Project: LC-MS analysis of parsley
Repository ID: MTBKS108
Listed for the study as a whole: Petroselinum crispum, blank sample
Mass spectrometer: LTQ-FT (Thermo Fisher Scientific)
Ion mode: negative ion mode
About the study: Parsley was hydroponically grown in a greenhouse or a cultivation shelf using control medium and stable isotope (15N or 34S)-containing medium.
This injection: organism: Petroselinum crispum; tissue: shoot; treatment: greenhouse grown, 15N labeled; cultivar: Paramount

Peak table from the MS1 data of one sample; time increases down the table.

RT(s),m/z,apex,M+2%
2641,727.3028,2.8e4,-
2641,893.2931,2.7e4,-
2641,729.2548,2.4e4,-
2641,521.2605,2.0e4,-
2641,631.2609,1.9e4,-
2641,503.1411,1.6e4,-
2645,375.1664,6.8e4,-
2645,569.2242,6.2e4,-
2645,461.2396,2.0e4,-
2645,465.2347,1.8e4,-
2647,523.2191,5.8e4,-
2647,787.2090,4.5e4,-
2647,545.2246,4.0e4,35
2647,519.1723,2.6e4,-
2647,429.2134,2.3e4,-
2647,369.1194,2.2e4,-
2647,625.3079,1.7e4,-
2650,613.2141,9.7e4,-
2650,595.2246,4.9e4,-
2650,619.2609,2.4e4,-
2652,917.4029,7.5e4,19
2652,311.0987,6.7e4,-
2652,619.1882,5.9e4,-
2652,371.1715,4.6e4,-
2652,551.2352,2.5e4,-
2652,681.2248,1.9e4,-
2652,487.1826,1.8e4,-
2652,933.3973,1.8e4,-
2654,999.4083,4.9e4,-
2654,647.2922,2.4e4,-
2654,581.6263,1.9e4,-
2654,613.1779,1.7e4,-
2656,377.1820,2.1e4,-
2658,771.2713,5.8e4,-
2658,535.1826,4.5e4,-
2658,591.1722,4.1e4,-
2658,875.2982,2.9e4,-
2658,853.2778,2.6e4,-
2658,415.1613,2.5e4,-
2661,711.2142,8.6e4,11
2661,715.3757,7.1e4,-
2661,361.1508,2.4e4,-
2661,355.1038,2.3e4,-
2661,729.3913,2.2e4,-
2661,717.2612,2.1e4,-
2663,821.3812,4.2e4,-
2663,269.1035,2.5e4,-
2663,819.3296,1.7e4,-
2665,433.1144,4.8e4,-
2665,703.1670,3.5e4,-
2665,657.2037,3.3e4,-
2665,935.2460,3.1e4,-
2665,631.1883,3.0e4,21
2665,593.2090,2.6e4,-
2665,385.1508,2.2e4,-
2665,373.1508,2.1e4,-
2668,347.0569,4.0e4,-
2668,583.3339,3.5e4,-
2668,595.2611,1.7e4,-
2670,927.1995,5.8e4,12
2670,303.0670,4.5e4,-
2670,625.1413,4.4e4,-
2670,417.2134,3.7e4,-
2670,741.2611,3.4e4,-
2670,633.2405,2.4e4,-
2670,703.2275,1.9e4,-
2670,685.2718,1.8e4,-
2672,609.1466,6.2e4,-
2672,713.3605,2.4e4,-
2672,537.3285,2.4e4,-
2674,665.1363,5.0e4,-
2674,755.1829,4.6e4,-
2674,733.2135,3.9e4,-
2674,467.1201,3.6e4,-
2674,709.3288,2.8e4,-
2674,857.1999,2.7e4,-
2674,635.1258,2.5e4,-
2674,621.1466,2.4e4,-
2674,485.1670,2.2e4,-
2674,421.1144,2.1e4,-
2674,801.3192,1.7e4,-
2676,733.2746,3.8e4,-
2676,677.2853,2.1e4,-
2676,817.3139,1.9e4,-
2676,761.3239,1.8e4,-
2676,619.2244,1.7e4,-
2679,761.2661,6.3e4,-
2679,1017.4394,5.4e4,-
2679,781.2195,3.6e4,-
2679,729.2552,2.4e4,-
2679,395.1927,2.1e4,-
2681,945.4182,6.5e4,-
2681,511.2400,3.0e4,-
2681,547.1675,2.7e4,-
2681,1063.2580,2.1e4,24
2681,619.2609,2.0e4,-
2681,839.2979,2.0e4,-
2681,501.1618,1.9e4,-
2683,771.1985,5.4e4,-
2683,713.2607,4.9e4,-
2683,725.1932,3.8e4,-
2683,803.3341,2.4e4,-
2683,747.3445,1.7e4,-
2686,765.3012,2.1e4,-
2686,609.2195,1.9e4,-
2686,471.1513,1.9e4,-
2686,975.4287,1.8e4,-
2688,655.2553,4.4e4,-
2688,783.3655,4.3e4,-
2688,651.1567,2.7e4,-
2688,663.2873,1.7e4,-
2690,441.2344,9.3e4,-
2690,835.3606,5.4e4,9
2690,549.2196,3.0e4,-
2690,1351.3639,2.1e4,-
2690,631.1887,1.7e4,-
2692,841.4076,5.0e4,-
2692,587.1987,4.7e4,-
2692,1093.3632,4.0e4,20
2692,419.1928,3.6e4,-
2692,855.3869,3.4e4,-
2692,429.1771,2.2e4,-
2694,631.2248,5.7e4,-
2694,417.1771,5.0e4,-
2694,737.1887,4.1e4,-
2694,877.2986,3.3e4,-
2694,369.1196,2.4e4,-
2694,587.2349,2.3e4,-
2694,475.1828,1.8e4,-
2694,463.0888,1.8e4,-
2697,623.1410,4.9e4,-
2697,881.4027,3.2e4,-
2697,1203.3781,3.0e4,30
2697,729.3916,3.0e4,-
2697,635.1572,1.7e4,-
2699,463.2189,7.7e4,-
2699,943.4024,6.3e4,-
2699,683.1829,4.0e4,-
2699,581.6114,1.7e4,-
2701,559.1673,7.8e4,-
2701,963.3710,5.3e4,-
2701,727.3028,3.3e4,-
2701,1179.4353,3.0e4,27
2701,597.3132,2.5e4,-
2701,917.3664,2.0e4,-
2701,549.2430,1.9e4,-
2701,881.3666,1.8e4,-
2701,1051.4636,1.7e4,-
2702,539.2270,3.0e4,27
2702,465.2711,2.9e4,-
2702,581.6381,2.1e4,-
2702,526.2451,2.0e4,-
2702,1107.4137,2.0e4,-
2702,981.4551,1.8e4,-
2702,865.4083,1.7e4,-
2704,891.4235,6.8e4,-
2704,935.4129,5.0e4,-
2704,1053.5124,4.2e4,-
2704,566.2458,3.1e4,-
2704,477.1982,2.9e4,-
2704,567.2428,2.0e4,-
2704,965.4236,1.7e4,-
2706,589.2505,4.9e4,-
2706,917.4040,2.3e4,-
2706,1007.4337,2.2e4,-
2706,507.2090,1.9e4,-
2706,549.2443,1.9e4,-
2706,1315.4518,1.7e4,-
2708,767.2042,4.4e4,-
2708,603.1935,2.4e4,-
2708,875.3560,1.9e4,-
2708,923.2471,1.7e4,-
2708,879.3510,1.7e4,-
2710,665.3422,6.7e4,-
2710,669.2404,3.9e4,-
2710,975.4652,3.1e4,-
2710,873.3399,2.7e4,-
2710,991.4391,2.2e4,-
2712,733.2194,8.9e4,8
2712,371.1715,6.9e4,-
2712,585.1827,5.6e4,-
2712,977.4433,4.0e4,-
2712,769.3863,3.4e4,-
2712,831.3288,2.1e4,-
2712,727.3760,2.1e4,-
2712,771.4022,2.1e4,-
2712,650.0711,1.7e4,-
2712,526.2504,1.6e4,-
2714,415.1613,4.5e4,-
2714,593.2091,1.9e4,-
2714,903.3503,1.7e4,-
2716,655.2553,3.5e4,-
2716,667.1516,1.7e4,-
2716,735.2711,1.7e4,-
2718,811.3602,4.6e4,-
2718,653.1513,3.3e4,-
2718,675.2510,2.5e4,-
2718,843.4240,2.0e4,-
2718,737.2385,2.0e4,-
2718,1247.3111,1.7e4,-
